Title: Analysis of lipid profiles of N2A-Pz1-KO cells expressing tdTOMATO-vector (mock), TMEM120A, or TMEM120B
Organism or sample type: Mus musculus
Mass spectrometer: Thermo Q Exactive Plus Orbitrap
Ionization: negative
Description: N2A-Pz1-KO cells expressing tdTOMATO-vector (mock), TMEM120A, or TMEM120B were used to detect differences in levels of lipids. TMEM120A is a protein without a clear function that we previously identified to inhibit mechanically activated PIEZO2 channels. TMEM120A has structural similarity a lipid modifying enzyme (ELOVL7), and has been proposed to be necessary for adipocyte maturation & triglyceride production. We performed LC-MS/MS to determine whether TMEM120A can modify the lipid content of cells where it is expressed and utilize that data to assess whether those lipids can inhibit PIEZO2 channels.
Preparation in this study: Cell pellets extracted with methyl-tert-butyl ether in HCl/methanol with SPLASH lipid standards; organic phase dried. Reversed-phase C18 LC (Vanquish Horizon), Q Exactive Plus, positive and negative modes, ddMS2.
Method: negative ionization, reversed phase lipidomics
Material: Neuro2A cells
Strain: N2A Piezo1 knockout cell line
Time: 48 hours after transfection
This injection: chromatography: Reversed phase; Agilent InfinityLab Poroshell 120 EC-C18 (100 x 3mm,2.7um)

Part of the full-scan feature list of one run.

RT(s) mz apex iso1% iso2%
1023 206.0071 1.3e6 - -
1025 206.0071 1.4e6 - -
1041 265.1479 1.1e6 - -
1045 343.0876 7.8e5 - -
1048 206.0071 1.9e6 8 -
1048 265.0482 1.6e6 - -
1061 206.0071 1.4e6 - -
1080 206.0071 1.3e6 - -
1080 305.0230 8.3e5 - -
1086 305.0231 7.9e5 - -
1090 265.1479 1.1e6 - -
1112 265.1479 1.1e6 - -
1124 256.2364 1.6e6 - -
1125 206.0071 1.2e6 - -
1131 337.2360 8.4e5 - -
1132 206.0071 1.2e6 - -
1138 206.0070 1.2e6 - -
1141 206.0071 1.3e6 - -
1148 206.0071 1.3e6 - -
1149 265.1479 1.0e6 - -
1152 206.0071 1.2e6 - -
1158 206.0071 1.3e6 - -
1162 284.2675 1.5e6 - -
1162 265.1479 1.0e6 - -
1169 206.0071 1.3e6 2 -
1182 206.0071 1.2e6 - -
1183 203.0327 4.3e6 - -
1205 206.0071 1.3e6 - -
1212 206.0071 1.3e6 - -
1224 206.0071 1.3e6 - -
1229 206.0071 1.3e6 - -
1238 206.0071 1.3e6 - -
1240 365.2673 7.6e5 - -
1242 255.2330 7.5e6 - -
1242 203.0326 4.4e6 - -
1251 256.2363 1.3e6 - -
1260 206.0070 1.3e6 - -
1279 256.2363 1.3e6 - -
1280 206.0071 1.3e6 - -
1282 265.1478 9.3e5 - -
1283 285.0356 1.1e6 - -
1284 206.0071 1.3e6 - -
1295 256.2363 1.3e6 - -
1300 206.0070 1.3e6 - -
1301 284.2675 1.3e6 - -
1310 265.1479 8.7e5 - -
1322 206.0071 1.2e6 - -
1326 367.0387 7.8e5 17 -
1333 619.0202 7.3e5 20 -
1334 387.0262 9.2e6 11 2
1334 633.0357 2.4e6 17 5
1334 373.0106 1.4e6 11 -
1334 455.0137 1.2e6 12 -
1334 291.0075 1.1e6 12 -
1334 537.0165 9.9e5 14 4
1335 305.0231 1.2e7 9 2
1335 469.0293 5.5e6 12 3
1335 551.0320 3.7e6 15 3
1335 715.0398 1.5e6 19 -
1336 223.0201 6.6e6 7 2
1336 403.0002 9.3e5 12 6
1337 283.0287 9.3e5 8 14
1337 320.9970 7.5e5 12 7
1357 201.0257 2.8e6 8 -
1362 299.0062 1.8e6 - -
1364 374.9924 1.0e6 12 3
1390 299.0062 1.3e6 - -
1393 299.0062 1.2e6 - -
1397 299.0062 1.2e6 - -
1402 299.0062 1.1e6 - -
1417 299.0062 1.1e6 - -
1421 223.0204 9.7e5 - -
